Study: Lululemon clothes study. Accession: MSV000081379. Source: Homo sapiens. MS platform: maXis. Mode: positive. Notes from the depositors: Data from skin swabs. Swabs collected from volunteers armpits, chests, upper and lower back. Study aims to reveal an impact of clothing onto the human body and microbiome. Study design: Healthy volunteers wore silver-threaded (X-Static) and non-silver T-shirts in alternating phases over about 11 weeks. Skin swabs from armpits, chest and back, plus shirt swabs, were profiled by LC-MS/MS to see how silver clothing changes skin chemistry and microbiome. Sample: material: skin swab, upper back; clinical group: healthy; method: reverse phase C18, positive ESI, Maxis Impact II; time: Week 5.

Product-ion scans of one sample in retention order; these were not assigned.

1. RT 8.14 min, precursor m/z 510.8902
s (over 30%): 482.3792; 429.2809; 427.3074; 387.2363; 175.1347; 173.1538; 117.0911; 116.1135; 115.1294; 115.1115; 115.0738; 81.0511
m (10 to 30%): 407.3016; 291.2713; 272.1975; 231.1956; 193.1615; 191.1619

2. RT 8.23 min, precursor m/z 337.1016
s (over 30%): 337.1048
m (10 to 30%): 335.2168; 298.3039
w (up to 10%): 335.3044; 334.6519; 319.3017; 277.1775; 144.0927

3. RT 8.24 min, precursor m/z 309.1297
s (over 30%): 309.1313
m (10 to 30%): 292.2674; 292.0359; 249.2653; 242.8646; 162.9071
w (up to 10%): 252.8308

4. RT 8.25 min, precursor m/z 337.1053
s (over 30%): 337.1025
m (10 to 30%): 335.2206; 335.1368; 309.3841; 279.9097
w (up to 10%): 319.0919

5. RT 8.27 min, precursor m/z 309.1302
s (over 30%): 309.1324
w (up to 10%): 306.2222; 291.2675; 286.8625; 198.1389; 193.1889; 165.1235; 153.0759; 97.0107

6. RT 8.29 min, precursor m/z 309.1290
s (over 30%): 309.1303
m (10 to 30%): 307.2547; 284.8693; 242.8555; 207.8362; 202.8622; 155.0683; 127.0065; 99.0832
w (up to 10%): 218.8656; 184.8876

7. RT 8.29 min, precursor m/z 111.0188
s (over 30%): 97.9545; 97.0068

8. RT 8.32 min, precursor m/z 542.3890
s (over 30%): 307.2372; 291.2256; 233.1753; 231.1912; 175.1329; 173.1522; 117.0917; 115.1124; 81.0315
m (10 to 30%): 369.2544; 349.2477; 330.2477; 270.2261; 255.1551; 243.1845; 191.1591; 174.1559; 118.0904

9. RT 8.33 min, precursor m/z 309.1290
s (over 30%): 309.1285
m (10 to 30%): 272.8744; 262.8653; 200.1089; 167.9969
w (up to 10%): 191.1488

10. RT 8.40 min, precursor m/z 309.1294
s (over 30%): 309.1307
m (10 to 30%): 307.2616; 291.1961; 258.8608; 242.8554; 234.1215; 185.1042; 162.9072; 119.0880
w (up to 10%): 293.1432; 116.9893

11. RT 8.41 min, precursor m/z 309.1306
s (over 30%): 309.1284
m (10 to 30%): 307.1816; 282.8463; 274.8455; 252.1636; 219.8775; 205.1065; 184.8877; 182.8920; 119.0512
w (up to 10%): 277.9709; 276.8564

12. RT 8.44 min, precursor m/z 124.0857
s (over 30%): 124.0858
m (10 to 30%): 123.0907
w (up to 10%): 124.0397

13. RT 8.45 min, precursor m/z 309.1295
s (over 30%): 309.1324
m (10 to 30%): 231.8143

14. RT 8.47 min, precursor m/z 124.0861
s (over 30%): 124.0874
m (10 to 30%): 106.9982

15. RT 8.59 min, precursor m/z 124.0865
s (over 30%): 124.0864
m (10 to 30%): 124.0361; 123.0934
w (up to 10%): 123.9504

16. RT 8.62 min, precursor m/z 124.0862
s (over 30%): 124.0872
m (10 to 30%): 124.0236
w (up to 10%): 124.1256; 124.0591; 123.1071

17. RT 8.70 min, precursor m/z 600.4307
s (over 30%): 173.1540; 117.0898; 115.1103
m (10 to 30%): 487.3280; 429.2811; 387.2726; 371.2413; 311.2180; 272.2005; 249.2091; 233.1760; 231.1987; 175.1332; 157.1187; 116.1154; 115.0767; 101.0957; 81.0302

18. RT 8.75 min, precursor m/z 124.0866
s (over 30%): 124.0866
m (10 to 30%): 123.9616; 123.1183; 123.0908
w (up to 10%): 124.0303

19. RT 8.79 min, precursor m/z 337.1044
s (over 30%): 337.1048
m (10 to 30%): 335.1806; 303.2984

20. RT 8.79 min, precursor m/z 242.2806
s (over 30%): 242.2844
m (10 to 30%): 239.3581

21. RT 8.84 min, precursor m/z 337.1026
s (over 30%): 319.2243

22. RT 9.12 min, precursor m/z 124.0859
s (over 30%): 124.0866
w (up to 10%): 83.0516

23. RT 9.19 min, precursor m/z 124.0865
s (over 30%): 124.0863
m (10 to 30%): 123.0927
w (up to 10%): 124.0354; 124.0189; 123.9657

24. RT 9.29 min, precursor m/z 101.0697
s (over 30%): 101.0685
m (10 to 30%): 100.9032

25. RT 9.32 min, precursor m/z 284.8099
s (over 30%): 283.2773; 283.1411; 281.9026; 268.9609; 238.8810; 228.8980; 226.9527; 225.1024; 192.8764; 113.0638; 82.9481

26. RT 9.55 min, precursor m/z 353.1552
s (over 30%): 353.1597
m (10 to 30%): 351.2220; 335.2584; 294.1066; 90.9783

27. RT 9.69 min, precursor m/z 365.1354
s (over 30%): 365.1375
m (10 to 30%): 317.0404; 309.1332; 296.8693; 260.0872; 226.9504; 207.8944; 198.8664; 158.9667

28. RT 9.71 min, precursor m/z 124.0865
s (over 30%): 124.0865
m (10 to 30%): 123.9630; 123.0909
w (up to 10%): 124.0367

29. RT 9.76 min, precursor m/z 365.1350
s (over 30%): 365.1358
m (10 to 30%): 252.8751; 226.9534; 225.8825; 189.0563; 140.0692
w (up to 10%): 349.1929; 320.8300; 318.8569; 246.9909; 238.0502; 198.8823; 198.8542; 196.8569; 182.8943; 158.9534; 138.9073; 80.9487

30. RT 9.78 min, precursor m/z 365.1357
s (over 30%): 365.1348
m (10 to 30%): 326.1392; 320.8667; 298.8622; 296.1624; 206.8931; 197.1063; 180.8672; 82.9464; 80.9508
w (up to 10%): 363.2203; 270.8916; 198.8575; 193.0842; 180.0085
